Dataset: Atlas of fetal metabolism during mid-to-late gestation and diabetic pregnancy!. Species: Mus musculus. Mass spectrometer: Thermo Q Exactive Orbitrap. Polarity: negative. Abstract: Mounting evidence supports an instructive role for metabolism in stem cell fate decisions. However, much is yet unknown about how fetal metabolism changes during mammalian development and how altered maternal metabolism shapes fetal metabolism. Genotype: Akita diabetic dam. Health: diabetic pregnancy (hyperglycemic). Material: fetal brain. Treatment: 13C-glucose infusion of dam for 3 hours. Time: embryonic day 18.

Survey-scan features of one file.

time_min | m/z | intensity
4.00 | 260.1283 | 1.6e4
4.00 | 326.1234 | 1.6e4
4.05 | 147.0436 | 1.2e5
4.05 | 111.0225 | 6.6e4
4.05 | 460.1554 | 5.6e4
4.05 | 432.0675 | 4.4e4
4.05 | 394.0909 | 4.2e4
4.05 | 437.1501 | 3.8e4
4.05 | 392.1369 | 3.5e4
4.05 | 415.0649 | 3.4e4
4.05 | 591.1034 | 3.2e4
4.05 | 111.0026 | 3.1e4
4.05 | 204.0321 | 2.8e4
4.05 | 215.1277 | 2.1e4
4.05 | 129.9987 | 1.9e4
4.10 | 434.1401 | 1.3e5
4.10 | 111.0306 | 1.2e5
4.10 | 495.1155 | 1.0e5
4.10 | 135.0436 | 8.0e4
4.10 | 286.0670 | 7.6e4
4.10 | 164.0921 | 6.3e4
4.10 | 190.0060 | 5.8e4
4.10 | 424.1013 | 5.2e4
4.10 | 430.1215 | 5.1e4
4.10 | 327.0226 | 4.5e4
4.10 | 164.0644 | 4.3e4
4.10 | 111.0344 | 4.1e4
4.10 | 199.0368 | 3.9e4
4.10 | 182.9432 | 3.5e4
4.10 | 494.1193 | 3.0e4
4.10 | 455.0539 | 3.0e4
4.10 | 185.0122 | 2.9e4
4.10 | 111.0109 | 2.3e4
4.10 | 181.0767 | 1.8e4
4.10 | 124.0058 | 1.8e4
4.10 | 181.0218 | 1.8e4
4.16 | 178.0165 | 1.7e5
4.16 | 440.0963 | 1.2e5
4.16 | 296.0988 | 1.0e5
4.16 | 92.0203 | 8.3e4
4.16 | 327.0434 | 8.2e4
4.16 | 509.1114 | 7.6e4
4.16 | 434.0744 | 7.6e4
4.16 | 112.0155 | 7.0e4
4.16 | 279.0671 | 5.2e4
4.16 | 309.0329 | 5.1e4
4.16 | 163.0386 | 4.7e4
4.16 | 182.9802 | 4.2e4
4.16 | 280.0413 | 4.1e4
4.16 | 96.0076 | 3.4e4
4.16 | 422.0857 | 3.1e4
4.16 | 166.0018 | 2.9e4
4.16 | 198.0228 | 2.4e4
4.16 | 299.0187 | 1.7e4
4.21 | 89.0166 | 2.2e5
4.21 | 92.0101 | 2.2e5
4.21 | 111.0052 | 8.9e4
4.21 | 111.0501 | 8.3e4
4.21 | 115.0020 | 7.9e4
4.21 | 93.0338 | 7.7e4
4.21 | 476.1301 | 7.1e4
4.21 | 190.0578 | 6.6e4
4.21 | 111.0153 | 6.2e4
4.21 | 281.0171 | 5.3e4
4.21 | 365.0451 | 4.1e4
4.21 | 436.0693 | 3.5e4
4.21 | 110.0344 | 3.4e4
4.21 | 187.0129 | 3.3e4
4.21 | 164.9537 | 3.0e4
4.21 | 341.0378 | 2.9e4
4.21 | 425.0955 | 2.4e4
4.21 | 448.1018 | 2.3e4
4.26 | 87.0073 | 2.4e5
4.26 | 193.0607 | 2.2e5
4.26 | 188.0505 | 1.8e5
4.26 | 350.1079 | 9.9e4
4.26 | 340.0822 | 8.8e4
4.26 | 305.0356 | 7.2e4
4.26 | 344.0884 | 6.8e4
4.26 | 322.0912 | 4.9e4
4.26 | 410.1453 | 3.8e4
4.26 | 316.1196 | 3.1e4
4.26 | 220.1458 | 2.6e4
4.31 | 90.0171 | 2.3e5
4.31 | 333.0926 | 1.8e5
4.31 | 71.0123 | 1.7e5
4.31 | 92.0389 | 1.3e5
4.31 | 115.0190 | 9.4e4
4.31 | 233.0827 | 7.5e4
4.31 | 201.0563 | 7.4e4
4.31 | 328.0444 | 7.3e4
4.31 | 197.0043 | 5.9e4
4.31 | 174.0393 | 5.2e4
4.31 | 336.1028 | 4.5e4
4.31 | 433.1256 | 3.7e4
4.31 | 114.9565 | 3.0e4
4.31 | 424.0152 | 2.9e4
4.31 | 74.0229 | 2.7e4
4.37 | 413.1663 | 1.7e5
4.37 | 437.0658 | 1.5e5
